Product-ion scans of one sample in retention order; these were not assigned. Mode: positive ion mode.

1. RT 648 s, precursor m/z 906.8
mz  intensity [%]
146.0  10.0
159.0  26.9
227.0  100.0
245.7  8.9
294.9  9.5
296.9  9.5
303.0  7.8
310.9  10.2
329.1  7.8
362.9  20.3
421.9  9.3
422.9  10.4
423.9  8.7
430.9  23.3
431.9  8.3
437.2  16.5
498.9  15.3
609.8  9.3
634.9  14.8
635.9  13.3
702.9  12.9
703.9  10.6
770.8  8.5
770.8  34.1
774.7  9.1
838.8  9.7
873.4  9.5
888.9  8.1

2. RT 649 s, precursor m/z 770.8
mz  intensity [%]
56.7  8.2
120.0  8.0
140.8  7.3
159.0  16.9
160.0  7.1
174.9  7.5
217.1  7.5
227.0  100.0
228.0  6.9
229.0  10.5
252.9  8.3
362.9  12.8
363.9  8.2
369.9  7.1
401.2  8.0
430.9  36.6
431.2  7.1
472.9  7.3
474.9  7.5
498.9  44.8
499.9  9.6
566.9  31.2
634.9  22.4
634.9  8.9
702.9  9.4
707.5  7.5
726.5  8.0
733.3  9.1

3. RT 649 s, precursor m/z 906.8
mz  intensity [%]
159.0  10.7
159.0  7.3
216.9  10.2
227.0  100.0
228.0  7.3
294.9  8.6
352.9  16.5
362.9  19.0
363.9  8.4
364.9  7.1
370.9  7.5
430.9  18.8
434.9  7.1
498.9  11.9
566.9  19.8
634.9  33.8
635.9  11.7
672.8  7.1
702.9  32.3
703.9  8.4
732.6  7.9
770.9  10.0
772.9  8.4
775.0  8.4
796.8  9.4
800.4  10.2
803.5  7.9
838.8  11.5

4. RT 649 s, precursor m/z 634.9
mz  intensity [%]
115.8  7.9
159.0  24.1
159.5  7.9
177.0  10.8
227.0  100.0
228.0  10.0
263.1  7.3
264.9  7.9
283.3  7.9
283.7  7.5
293.0  10.4
294.9  13.3
313.0  7.5
362.9  64.0
363.9  11.6
374.2  9.1
430.9  55.5
431.9  8.9
434.9  12.1
457.3  8.1
498.9  17.9
566.9  17.5
570.0  7.7
631.4  7.7
631.5  9.1
632.5  10.2
632.6  8.7
635.2  9.1

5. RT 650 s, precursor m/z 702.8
mz  intensity [%]
104.9  7.7
159.0  31.2
162.0  9.1
185.0  7.7
219.9  9.3
227.0  82.6
228.0  9.1
235.9  10.9
255.0  9.7
294.9  19.0
296.9  7.5
298.9  9.3
335.2  10.1
344.3  9.7
362.9  14.4
428.9  11.1
430.9  100.0
432.9  12.5
498.9  18.4
507.1  8.3
562.3  19.8
566.9  8.1
581.2  9.9
634.9  11.1
663.0  7.5
688.5  7.5
691.0  7.7
699.4  9.1

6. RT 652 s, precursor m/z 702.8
mz  intensity [%]
57.6  5.9
150.3  8.2
159.0  39.8
160.0  5.6
201.0  9.3
226.4  7.1
227.0  100.0
229.5  5.9
242.9  6.5
264.1  6.0
294.9  8.2
295.9  6.1
352.9  6.0
361.0  5.6
362.9  39.5
364.9  5.7
399.8  9.1
429.3  8.7
430.9  89.8
431.9  15.3
432.9  9.3
498.9  24.4
566.9  26.6
567.0  5.6
567.9  6.4
634.9  9.0
700.0  5.9
702.9  6.0

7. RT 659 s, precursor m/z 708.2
mz  intensity [%]
159.0  10.4
227.0  59.0
229.0  10.4
242.9  29.5
243.9  11.0
263.1  11.2
293.2  15.2
294.9  8.4
298.9  10.4
309.2  11.5
362.9  16.0
371.2  10.4
397.5  9.8
430.9  11.0
432.9  10.1
595.4  10.4
621.4  11.2
647.5  10.4
672.8  11.8
672.9  11.0
702.9  10.7
705.5  12.4
706.4  10.4
706.5  10.7
706.6  15.5
708.2  100.0
708.5  12.4

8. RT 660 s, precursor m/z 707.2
mz  intensity [%]
108.0  3.7
216.9  3.0
227.0  11.4
233.0  3.8
252.9  3.0
281.1  4.1
283.1  3.4
355.1  4.3
362.9  5.2
363.2  3.0
364.9  3.4
366.9  3.1
422.3  3.7
430.9  11.4
431.0  3.9
431.1  3.6
431.9  5.4
498.9  3.6
499.9  3.1
554.4  3.8
573.9  3.1
629.1  3.3
672.9  3.3
705.5  6.6
707.0  3.4
707.2  100.0
707.3  3.5
707.5  10.9

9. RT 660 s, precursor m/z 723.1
mz  intensity [%]
159.0  13.1
161.0  8.5
227.0  21.7
229.2  7.9
243.9  15.7
272.2  7.9
305.2  7.7
360.3  9.9
362.9  11.4
363.0  8.3
422.9  7.0
430.9  6.2
447.9  8.9
498.9  7.3
595.9  8.7
663.6  7.2
669.9  8.7
685.4  6.4
712.4  7.5
719.5  5.2
719.5  6.8
719.9  7.0
721.5  8.9
721.5  18.4
723.0  7.3
723.1  100.0
723.2  4.8

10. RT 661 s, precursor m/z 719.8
mz  intensity [%]
159.0  21.9
171.1  22.5
183.0  20.7
227.0  100.0
228.0  21.9
242.9  27.2
243.0  34.3
274.1  23.1
352.9  23.1
371.2  23.1
385.2  23.1
447.9  29.6
449.3  24.9
452.2  24.3
453.2  21.9
470.9  23.1
499.1  23.1
515.9  33.1
568.9  32.0
576.4  24.9
622.8  21.9
640.0  24.3
663.8  24.3
673.9  23.7
716.5  46.1
717.5  21.9
719.4  25.4
719.5  30.2

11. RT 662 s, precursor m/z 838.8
mz  intensity [%]
107.0  7.6
125.5  6.6
159.0  25.0
195.1  6.1
215.8  9.0
227.0  100.0
228.0  9.0
294.9  7.9
314.2  6.6
360.9  8.2
362.9  20.3
365.9  6.3
422.9  8.0
430.9  53.1
431.0  8.6
498.9  12.1
510.9  6.3
553.9  7.7
566.9  56.9
567.9  8.2
568.9  10.1
634.9  27.4
702.9  34.7
705.9  7.6
732.8  6.3
770.8  16.5
771.9  6.8
838.8  12.9

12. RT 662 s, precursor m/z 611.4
mz  intensity [%]
159.0  6.7
173.2  6.5
207.0  7.8
226.9  10.6
244.0  11.4
252.9  6.5
269.0  8.3
271.2  7.1
272.8  9.9
283.2  6.0
362.9  6.8
364.9  6.7
378.9  6.0
430.9  11.5
540.4  6.3
543.4  6.3
555.2  7.1
574.8  6.8
576.4  5.8
576.9  5.8
577.9  6.3
597.5  6.3
608.9  6.5
609.3  56.6
609.4  6.0
611.3  11.9
611.4  100.0
611.5  8.1

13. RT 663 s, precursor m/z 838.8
mz  intensity [%]
159.0  12.9
159.0  6.6
227.0  100.0
242.9  6.3
263.1  6.7
294.9  11.6
296.9  6.6
301.2  6.9
305.2  6.4
362.9  22.1
363.9  10.8
364.8  8.3
364.9  6.7
430.9  25.1
498.9  7.5
500.3  8.3
500.9  7.7
566.9  27.7
567.9  8.8
568.9  8.0
634.9  33.9
702.9  56.1
703.9  10.7
704.0  8.1
770.9  15.4
772.6  7.7
778.5  6.6
838.8  7.2

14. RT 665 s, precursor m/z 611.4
mz  intensity [%]
143.1  8.3
159.0  14.4
175.1  10.8
217.9  10.3
226.9  21.8
295.9  8.5
298.9  8.1
299.1  9.0
347.8  9.2
362.9  19.3
404.9  9.2
407.9  8.1
447.9  9.6
450.9  8.3
456.3  11.9
472.9  13.9
566.9  14.1
576.4  7.0
590.5  10.5
609.3  60.1
609.4  9.0
611.3  15.2
611.4  100.0

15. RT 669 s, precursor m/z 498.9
mz  intensity [%]
91.0  4.8
159.0  33.4
162.9  5.9
227.0  100.0
228.0  8.5
229.0  5.1
241.1  6.5
293.0  7.2
294.9  4.8
362.9  20.3
430.9  11.9
431.9  4.5
437.2  5.2
455.1  7.2
481.6  5.5
496.3  4.1
496.8  6.8
497.3  5.6
497.4  8.9

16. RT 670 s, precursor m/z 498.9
mz  intensity [%]
58.5  8.1
71.3  9.2
148.9  6.0
159.0  28.8
163.0  7.9
227.0  100.0
228.0  12.7
229.0  6.3
270.8  6.9
294.9  9.7
320.9  6.0
362.9  39.6
363.9  6.0
430.9  9.2
457.1  5.6
475.4  6.1
496.3  7.1
496.8  6.8
497.2  7.2
497.3  6.6
497.3  7.6
497.3  12.2

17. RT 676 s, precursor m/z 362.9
mz  intensity [%]
86.5  5.9
125.1  7.8
144.3  5.5
157.0  6.1
159.0  100.0
227.0  99.3
228.0  6.1
229.0  10.3
249.1  6.1
251.1  5.9
263.1  3.9
318.3  4.9
324.9  7.2
360.2  3.5
360.3  5.5
360.9  5.2
361.1  4.4
361.2  5.5
361.2  10.7
363.2  5.2
363.2  10.7

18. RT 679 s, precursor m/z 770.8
mz  intensity [%]
159.0  52.5
160.0  13.2
218.9  10.6
227.0  100.0
264.9  11.0
267.1  8.1
362.9  52.5
369.2  10.2
381.0  11.6
430.9  68.7
432.9  10.2
449.2  8.3
472.9  8.3
483.4  9.4
498.9  41.3
500.9  12.2
501.9  8.8
566.9  63.5
567.9  13.9
568.9  15.3
634.9  29.5
635.9  14.3
636.9  12.8
694.8  8.1
699.5  9.8
702.9  16.5
725.6  8.3
770.6  10.4

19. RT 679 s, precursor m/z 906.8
mz  intensity [%]
123.3  8.3
159.0  21.7
203.1  8.3
227.0  100.0
254.9  9.3
268.0  7.9
295.9  8.5
361.6  7.3
362.9  42.3
430.9  15.6
447.9  7.7
474.9  7.5
498.9  35.2
566.9  18.4
634.9  48.4
664.9  7.3
669.3  9.3
693.9  7.3
702.9  28.9
703.9  12.6
770.8  37.9
770.9  8.3
771.9  17.8
775.6  7.7
796.9  11.3
804.9  7.5
838.8  9.3
906.9  7.3

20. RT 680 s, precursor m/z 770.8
mz  intensity [%]
157.2  5.3
159.0  43.2
160.0  6.3
186.2  5.6
227.0  100.0
228.0  5.6
229.0  8.9
235.2  5.6
243.9  5.2
304.8  5.6
362.9  40.5
363.9  5.8
430.9  48.1
432.9  5.3
434.9  13.1
450.2  6.3
498.9  47.4
499.9  10.5
566.9  40.2
567.0  6.0
567.9  8.6
595.5  5.8
634.9  12.5
702.9  17.6
704.8  6.2
719.8  5.6
770.8  7.7
771.0  5.3

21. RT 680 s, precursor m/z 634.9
mz  intensity [%]
109.8  5.8
159.0  22.6
160.0  5.3
227.0  100.0
228.0  5.8
294.9  11.8
299.2  6.1
362.9  37.3
363.9  11.9
373.2  6.6
430.9  57.4
431.9  8.3
432.9  5.6
456.8  9.4
496.2  5.8
496.9  6.3
498.9  10.3
500.9  6.3
566.9  7.1
566.9  7.2
598.4  6.3
605.3  6.3
606.4  6.4
624.8  8.0
631.3  6.0
631.5  7.8
632.4  5.0

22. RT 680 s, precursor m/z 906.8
mz  intensity [%]
159.0  16.5
226.7  8.9
227.0  100.0
228.0  17.6
280.3  8.7
294.9  10.2
294.9  16.5
349.9  8.5
362.9  40.3
392.0  8.9
430.9  36.9
431.9  11.0
455.3  9.7
498.9  29.0
510.3  9.5
565.1  8.7
566.9  21.4
634.9  20.6
640.0  8.7
702.9  31.2
703.9  19.5
709.8  8.5
770.9  17.2
772.1  8.5
774.5  9.3
838.8  9.7
860.5  9.5
904.6  8.7

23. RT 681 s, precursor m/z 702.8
mz  intensity [%]
49.7  4.9
159.0  39.1
178.9  5.4
216.9  5.0
227.0  65.1
227.3  4.7
228.0  5.7
229.0  7.4
239.2  5.3
294.9  5.9
295.9  5.0
325.6  7.0
362.9  47.9
365.9  4.7
430.9  100.0
431.9  13.5
432.9  9.4
433.8  4.7
447.3  5.0
447.9  4.7
498.9  35.2
559.8  4.8
562.9  4.9
566.9  23.2
571.2  6.3
634.4  6.4
665.4  7.3
702.9  7.3

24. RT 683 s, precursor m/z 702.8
mz  intensity [%]
48.0  8.1
49.8  9.4
91.0  11.1
118.2  7.9
137.5  9.0
159.0  22.3
176.0  10.6
193.9  8.6
201.0  8.3
227.0  100.0
228.0  10.9
263.1  10.2
266.0  8.8
271.0  8.3
294.9  9.0
295.0  18.0
340.3  7.9
362.9  42.8
363.9  8.8
430.9  98.1
431.9  12.3
432.9  8.1
441.3  9.0
498.9  38.4
499.9  12.7
501.3  9.0
566.9  34.0
699.0  8.1

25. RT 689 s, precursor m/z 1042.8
mz  intensity [%]
159.0  17.1
161.0  9.7
223.9  12.6
227.0  100.0
228.0  9.5
232.8  10.3
240.8  8.0
292.9  8.4
294.9  14.2
362.9  49.4
394.9  8.4
423.9  9.3
430.9  27.6
566.9  9.1
566.9  19.7
634.9  17.3
685.4  8.2
702.9  10.3
767.9  8.0
770.1  8.6
770.9  21.0
771.9  13.4
838.8  14.0
845.8  8.0
906.8  20.4
941.8  9.5
974.8  10.7
1042.8  8.2

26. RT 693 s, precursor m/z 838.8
mz  intensity [%]
53.4  5.4
153.0  4.7
159.0  9.0
178.2  4.5
226.7  5.0
227.0  100.0
228.0  16.8
229.0  4.7
294.9  7.2
319.8  4.5
362.9  32.5
430.9  22.0
441.2  5.1
472.9  5.8
498.9  8.2
515.9  4.5
554.4  5.1
566.9  32.8
567.9  6.8
569.0  4.5
583.0  6.3
634.9  18.0
702.9  30.7
703.9  7.2
704.9  9.6
770.8  7.2
773.6  4.6
838.8  7.4

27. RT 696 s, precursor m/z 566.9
mz  intensity [%]
59.6  8.2
117.9  7.8
159.0  28.5
216.9  7.0
227.0  100.0
227.0  7.8
227.9  6.8
228.0  10.2
229.0  7.0
264.1  8.0
294.9  41.4
303.2  7.6
362.9  97.0
363.0  9.9
372.2  7.4
406.6  7.2
421.1  9.5
430.9  29.6
431.9  20.9
432.9  7.0
475.0  8.5
496.1  7.2
498.9  11.0
501.5  7.0
502.9  8.3
532.9  6.8
533.8  9.3
564.4  6.6

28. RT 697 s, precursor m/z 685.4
mz  intensity [%]
124.3  3.7
151.2  2.9
216.9  4.1
218.9  3.1
227.0  8.2
242.9  2.8
345.3  4.5
362.9  3.3
391.3  3.3
412.9  3.3
430.9  5.9
439.2  3.0
470.3  2.8
481.9  3.1
493.0  2.8
498.9  3.0
499.9  2.8
515.9  3.2
560.8  3.1
566.9  2.8
651.5  3.1
661.9  3.7
680.0  3.0
681.7  3.2
683.4  7.9
685.0  3.0
685.4  100.0
685.6  2.9

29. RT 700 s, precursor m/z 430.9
mz  intensity [%]
58.9  4.3
95.4  3.9
159.0  12.8
169.4  3.1
225.9  3.4
227.0  100.0
228.0  14.5
229.0  3.4
234.1  3.4
294.9  6.0
295.9  3.8
320.9  3.1
362.9  7.9
414.4  4.2
428.3  3.1
428.7  2.9
429.3  2.7
431.2  2.9

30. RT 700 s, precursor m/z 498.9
mz  intensity [%]
91.0  6.8
159.0  14.3
191.1  6.0
202.3  6.9
227.0  100.0
228.0  4.6
228.9  4.6
294.2  5.4
294.9  14.3
295.9  5.0
320.9  4.2
321.0  5.3
362.9  24.5
373.0  5.4
428.2  6.5
430.9  9.0
437.2  5.4
455.1  4.8
471.3  5.7
495.9  4.9
496.3  4.8
496.8  9.7
497.3  5.3
497.4  3.7

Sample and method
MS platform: maXis
Study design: Coral and turf algae samples analysed by mass spectrometry and deposited in GNPS.
This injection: method: injection volume 10 uL
Dataset: Coral Turf Algae Samples
Repository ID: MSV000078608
